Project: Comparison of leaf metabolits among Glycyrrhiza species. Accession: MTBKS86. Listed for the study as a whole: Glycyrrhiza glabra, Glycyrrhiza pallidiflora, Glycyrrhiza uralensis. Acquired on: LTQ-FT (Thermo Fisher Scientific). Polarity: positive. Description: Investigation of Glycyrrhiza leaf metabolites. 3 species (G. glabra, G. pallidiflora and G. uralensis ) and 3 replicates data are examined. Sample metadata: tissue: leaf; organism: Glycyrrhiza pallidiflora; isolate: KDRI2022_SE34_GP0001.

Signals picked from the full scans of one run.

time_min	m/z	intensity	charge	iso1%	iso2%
42.09	347.199	3.0e4	-	-	-
42.09	353.260	2.9e4	-	-	-
42.09	795.454	2.4e4	-	-	-
42.09	338.692	2.2e4	-	-	-
42.09	497.295	2.0e4	-	-	-
42.09	349.677	2.0e4	-	-	-
42.14	515.322	1.0e5	1	35	-
42.14	347.192	6.1e4	2	43	-
42.14	696.349	4.9e4	2	102	-
42.14	347.201	4.8e4	-	-	-
42.14	377.042	3.6e4	-	-	-
42.14	1285.649	2.8e4	1	81	-
42.14	349.679	2.6e4	-	-	-
42.14	347.205	2.1e4	-	-	-
42.14	715.331	1.9e4	-	-	-
42.14	1053.536	1.8e4	2	72	-
42.19	1054.067	4.7e4	2	169	-
42.19	874.554	4.5e4	-	-	-
42.19	551.410	3.9e4	1	36	-
42.19	795.415	2.7e4	-	-	-
42.19	866.564	2.3e4	1	66	-
42.19	358.165	1.9e4	-	-	-
42.23	1115.564	3.1e4	1	75	31
42.23	593.288	1.9e4	-	-	-
42.23	761.328	1.8e4	-	-	-
42.30	610.275	2.1e4	-	-	-
42.33	895.504	7.1e4	1	55	17
42.33	380.032	5.8e4	1	26	-
42.33	409.162	3.7e4	1	43	-
42.33	810.373	3.4e4	-	-	-
42.33	401.123	2.4e4	-	-	-
42.33	469.354	2.2e4	-	-	-
42.35	890.549	9.3e4	1	49	12
42.35	811.405	2.5e4	1	41	-
42.35	890.497	2.1e4	1	59	-
42.38	806.455	2.6e4	1	34	-
42.38	387.180	2.3e4	1	32	-
42.38	890.529	2.2e4	1	47	-
42.38	925.414	2.0e4	-	-	-
42.40	308.002	6.2e4	-	-	-
